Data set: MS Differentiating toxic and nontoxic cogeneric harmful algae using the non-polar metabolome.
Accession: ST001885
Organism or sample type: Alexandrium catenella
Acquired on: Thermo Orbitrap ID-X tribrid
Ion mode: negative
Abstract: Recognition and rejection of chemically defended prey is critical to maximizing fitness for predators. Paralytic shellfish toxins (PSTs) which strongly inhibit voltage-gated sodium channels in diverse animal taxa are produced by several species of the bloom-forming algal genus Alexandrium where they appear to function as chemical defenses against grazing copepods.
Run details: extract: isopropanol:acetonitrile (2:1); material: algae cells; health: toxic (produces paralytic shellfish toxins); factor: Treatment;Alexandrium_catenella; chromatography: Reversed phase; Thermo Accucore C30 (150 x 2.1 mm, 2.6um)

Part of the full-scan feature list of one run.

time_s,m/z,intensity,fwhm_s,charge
389,1126.657,9.6e4,3,-
389,1148.055,9.3e4,2,-
389,1287.038,9.1e4,3,-
389,1041.582,8.8e4,2,-
389,431.032,7.9e4,12,-
389,1348.766,7.8e4,3,-
389,709.562,7.7e4,7,-
389,913.678,7.2e4,6,-
389,483.045,7.1e4,15,-
390,543.504,2.4e5,3,1
390,1062.065,2.0e5,3,1
390,174.956,1.7e5,16,-
390,765.568,1.6e5,3,-
390,970.708,1.5e5,7,1
390,705.677,1.3e5,4,-
390,621.518,9.8e4,4,-
390,397.889,9.1e4,9,-
390,408.991,8.3e4,28,-
390,1059.714,7.9e4,8,1
390,731.526,7.8e4,4,-
390,745.599,7.7e4,3,-
390,242.944,7.1e4,5,-
390,1359.933,1.8e5,6,1
390,1149.729,1.8e5,3,1
390,723.578,1.3e5,7,-
390,943.688,1.1e5,7,1
390,949.678,1.1e5,5,1
390,843.620,1.1e5,3,-
390,959.684,1.0e5,6,-
390,1029.725,9.9e4,6,1
390,830.621,7.2e4,4,-
391,665.536,3.6e5,3,1
391,1039.602,2.7e5,3,1
391,973.679,2.6e5,7,1
391,809.575,1.8e5,6,1
391,775.646,1.3e5,3,1
391,1041.704,1.2e5,5,1
391,1037.730,1.1e5,6,-
391,1314.051,1.1e5,3,-
391,937.699,9.5e4,3,1
391,985.699,2.5e5,6,1
391,1084.729,2.5e5,3,1
391,791.583,2.0e5,3,-
391,969.704,1.8e5,8,-
391,715.573,1.8e5,4,1
391,955.544,1.4e5,3,1
391,1288.053,1.4e5,2,1
391,993.705,1.3e5,3,1
391,1006.712,1.1e5,4,1
391,593.082,1.1e5,11,-
391,523.474,9.7e4,3,-
391,244.986,9.4e4,82,-
391,1027.709,8.8e4,12,1
391,631.019,8.7e4,8,-
391,401.005,8.0e4,12,-
391,709.048,7.9e4,18,-
391,781.554,7.4e4,2,-
392,1099.713,4.3e5,3,1
392,623.573,4.1e5,3,1
392,907.602,3.3e5,3,1
392,675.666,3.1e5,3,1
392,1045.628,2.4e5,3,1
392,777.531,2.1e5,3,1
392,835.590,1.8e5,3,-
392,963.715,1.6e5,3,1
392,960.641,1.3e5,3,-
392,609.557,1.1e5,5,-
392,495.479,1.1e5,6,-
392,479.090,9.5e4,10,-
392,286.993,7.8e4,26,-
392,213.015,7.6e4,9,-
392,232.985,7.3e4,2,-
392,186.999,7.2e4,35,-
392,1009.699,7.1e4,4,-
393,345.104,2.8e5,8,-
393,719.532,2.5e5,3,-
393,405.071,1.0e5,6,-
393,673.526,1.0e5,2,-
393,1031.608,9.6e4,3,-
393,452.998,8.8e4,9,-
393,960.686,8.5e4,6,-
393,738.597,7.9e4,2,-
393,248.996,7.8e4,37,-
393,995.742,7.7e4,3,-
393,230.987,7.3e4,39,-
393,925.693,7.2e4,5,1
393,445.012,7.1e4,20,-
393,1395.349,3.8e5,3,1
393,876.379,2.3e5,2,-
393,1020.608,1.7e5,3,1
393,419.032,1.4e5,19,-
393,1336.765,1.4e5,4,1
393,351.008,9.5e4,11,-
393,209.004,7.7e4,26,-
393,1005.741,7.1e4,3,-
393,236.106,7.1e4,9,-
393,479.034,7.0e4,39,-
394,329.003,7.1e4,13,-
394,1165.719,2.6e5,3,1
394,1090.680,1.9e5,4,1
